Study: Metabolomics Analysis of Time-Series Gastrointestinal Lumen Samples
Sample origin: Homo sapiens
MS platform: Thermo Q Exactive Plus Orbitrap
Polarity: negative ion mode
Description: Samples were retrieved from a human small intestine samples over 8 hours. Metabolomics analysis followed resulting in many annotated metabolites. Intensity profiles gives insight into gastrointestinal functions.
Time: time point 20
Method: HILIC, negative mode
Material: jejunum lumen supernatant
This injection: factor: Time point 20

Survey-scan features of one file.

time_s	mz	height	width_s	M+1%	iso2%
271	180.811	2.5e5	2	-	-
271	255.735	1.3e5	3	-	-
271	241.757	1.2e5	2	-	-
271	296.959	1.2e5	2	-	-
271	243.754	7.7e4	2	-	-
271	257.733	3.1e5	3	-	-
271	259.730	2.9e5	3	-	-
271	298.957	1.2e5	2	-	-
271	261.728	1.2e5	3	-	-
271	138.874	7.4e4	3	-	-
272	285.707	1.1e5	3	-	-
272	287.704	9.2e4	3	-	-
272	162.839	4.2e5	2	-	-
273	80.912	7.1e4	3	-	-
273	531.253	1.3e5	8	31	-
273	329.656	1.3e5	6	-	-
273	116.024	1.2e5	56	-	-
273	190.945	6.8e4	5	-	-
273	178.843	6.2e5	4	-	-
273	180.841	5.8e5	5	-	-
273	184.821	5.6e5	6	-	-
273	180.826	5.3e5	6	-	-
273	528.231	3.3e5	5	30	104
273	226.760	3.2e5	7	-	-
273	299.684	3.0e5	6	-	-
273	267.849	2.9e5	6	-	-
273	375.603	2.1e5	5	-	-
273	330.884	2.1e5	5	-	-
273	243.764	2.1e5	5	-	-
273	457.865	1.8e5	5	-	-
273	331.654	1.4e5	6	-	-
273	377.601	1.3e5	5	-	-
273	245.762	1.1e5	5	-	-
273	241.766	1.1e5	5	-	-
273	345.877	8.5e4	5	-	-
273	345.718	8.0e4	7	-	-
273	223.859	7.8e4	6	-	-
273	333.652	6.8e4	6	-	-
273	192.943	6.6e4	5	-	-
274	203.902	4.5e5	5	-	-
274	65.013	2.1e5	6	-	-
274	179.866	1.8e5	3	-	-
274	175.870	1.8e5	3	-	-
274	373.606	1.5e5	5	-	-
274	126.921	1.4e5	5	-	-
274	179.843	6.9e4	5	-	-
274	305.678	5.6e5	7	-	-
274	124.923	1.6e5	4	-	-
274	307.676	1.1e5	7	-	-
274	220.893	9.0e4	7	-	-
274	181.841	7.9e4	4	-	-
274	207.897	4.6e5	5	-	-
274	177.868	3.9e5	3	-	-
274	221.861	8.1e4	6	-	-
274	274.821	7.0e4	3	-	-
275	296.686	2.7e5	5	7	69
275	294.687	2.3e5	5	-	-
275	332.882	2.2e5	5	-	-
275	389.667	1.4e5	4	-	-
275	391.665	1.2e5	4	-	-
275	300.682	7.5e4	5	-	-
275	434.789	7.2e4	5	-	-
275	334.880	7.0e4	5	-	-
275	235.929	6.8e4	5	-	-
275	265.851	2.6e5	6	13	5
275	218.895	1.7e5	7	-	-
275	233.931	1.2e5	6	-	-
275	455.867	1.2e5	5	-	-
275	459.863	1.0e5	5	-	-
275	216.897	9.0e4	8	-	-
275	292.690	8.5e4	5	-	-
275	328.886	7.3e4	5	-	-
275	343.879	7.3e4	6	-	-
275	347.715	7.0e4	6	-	-
275	78.920	9.5e4	3	-	-
276	258.964	8.7e4	4	-	-
277	115.919	3.4e5	2	-	-
277	533.251	1.3e5	8	-	-
277	250.738	1.1e5	7	-	-
277	261.006	9.8e4	4	-	-
277	252.735	8.8e4	7	-	-
277	256.966	7.8e4	4	-	-
277	112.984	3.7e5	1	-	-
277	270.945	1.1e5	4	-	-
277	272.943	9.3e4	5	-	-
277	144.922	2.8e5	7	-	-
277	144.853	7.5e4	5	-	-
278	255.735	1.2e5	4	-	-
278	261.728	1.1e5	4	-	-
278	165.893	8.3e4	5	-	-
278	115.919	4.1e5	2	-	-
278	257.733	3.5e5	4	-	-
278	259.730	3.2e5	4	-	-
278	138.874	1.5e5	5	-	-
278	206.788	8.5e4	4	-	-
278	241.757	8.1e4	4	-	-
279	132.866	2.7e5	2	-	-
279	136.876	1.2e5	5	-	-
280	163.895	9.0e4	5	-	-
280	176.816	4.0e5	6	-	-
280	180.811	3.0e5	6	-	-
280	213.783	2.7e5	5	-	-
280	144.922	2.7e5	1	-	-
280	215.780	2.0e5	4	-	-
280	211.785	1.5e5	5	-	-
280	84.007	1.3e5	4	-	-
280	321.978	7.5e4	7	-	-
281	85.003	9.5e4	16	-	-
281	135.009	7.8e4	8	-	-
281	65.013	2.5e5	10	-	-
281	185.030	6.6e4	7	-	-
281	112.984	4.7e5	1	3	-
281	116.927	3.3e5	2	-	-
282	156.040	6.7e4	6	-	-
282	142.977	6.6e4	7	-	-
282	112.984	5.0e5	2	-	-
282	243.991	3.2e5	6	9	6
282	199.046	1.3e5	6	9	-
282	119.945	1.0e5	5	-	-
282	84.007	9.6e4	5	-	-
282	305.048	9.0e4	5	-	-
282	226.995	8.8e4	7	-	-
282	115.919	5.0e5	3	-	-
282	92.926	1.7e5	6	-	-
282	94.923	1.1e5	6	-	-
282	221.902	1.1e5	8	-	-
282	255.821	8.2e4	8	-	-
282	116.927	3.2e5	4	-	-
282	257.818	8.3e4	8	-	-
282	146.964	7.6e4	6	-	-
282	121.028	6.6e4	16	-	-
283	238.076	1.0e5	3	26	-
283	98.905	9.2e4	8	-	-
283	153.014	7.8e4	7	-	-
284	160.934	2.1e5	11	-	-
284	78.917	2.0e5	2	-	-
284	102.955	8.7e4	6	-	-
284	105.016	7.2e4	9	-	-
284	146.981	7.0e4	5	-	-
284	138.986	6.5e4	7	-	-
284	112.984	5.3e5	2	-	-
284	171.830	2.2e5	7	-	-
284	140.984	1.0e5	12	-	-
284	157.010	7.0e4	6	-	-
284	171.040	6.8e4	3	-	-
284	171.945	6.6e4	9	-	-
284	531.298	6.4e4	4	28	-
284	169.832	4.6e5	7	-	-
284	167.835	3.8e5	7	-	-
284	115.919	4.6e5	1	-	-
285	112.984	5.0e5	1	-	-
285	115.019	2.3e5	8	-	-
285	197.807	2.2e5	5	-	-
285	195.809	1.7e5	5	-	-
285	506.263	1.1e5	2	29	25
285	199.804	9.8e4	6	-	-
285	85.003	9.3e4	2	-	-
285	164.927	8.5e4	2	-	-
287	189.980	1.0e5	4	-	-
287	87.007	7.5e4	24	-	-
288	512.305	2.2e5	11	26	-
288	484.282	5.6e5	9	31	-
288	448.131	5.3e5	2	28	-
288	448.258	4.4e5	11	30	-
288	528.232	1.2e5	4	-	-
288	530.230	9.7e4	5	-	-
288	85.003	8.6e4	14	-	-
289	191.018	1.1e5	5	-	-
289	448.492	1.3e5	1	-	-
289	445.699	1.0e5	3	-	-
289	450.933	1.0e5	3	-	-
289	540.335	2.8e5	3	36	-
289	449.126	1.1e5	2	-	-
291	589.232	1.8e5	8	45	-
291	449.356	1.1e5	7	-	-
291	549.232	1.1e5	11	-	-
291	112.327	4.0e5	12	-	-
291	112.329	2.0e5	11	-	-
292	486.277	1.6e5	9	-	-
292	546.203	9.4e4	5	-	-
292	494.307	6.5e4	4	-	-
292	450.932	9.9e4	2	-	-
293	516.292	1.9e5	25	-	-
293	258.991	1.9e5	3	-	-
293	449.480	1.7e5	6	-	-
293	96.958	8.0e4	2	-	-
293	130.049	3.1e5	7	5	-
293	548.230	3.0e5	13	-	-
293	517.297	8.5e4	5	-	-
293	557.313	8.0e4	1	-	-
293	229.936	7.4e4	23	-	-
293	538.320	8.7e4	3	-	-
294	88.039	9.5e4	6	-	-
294	100.932	5.8e5	3	-	-
295	446.290	3.7e5	5	33	-
296	531.298	9.1e4	3	-	-
296	445.699	1.0e5	5	-	-
296	65.013	2.3e5	15	-	-
297	449.355	1.1e5	3	-	-
297	543.227	8.7e4	7	-	-
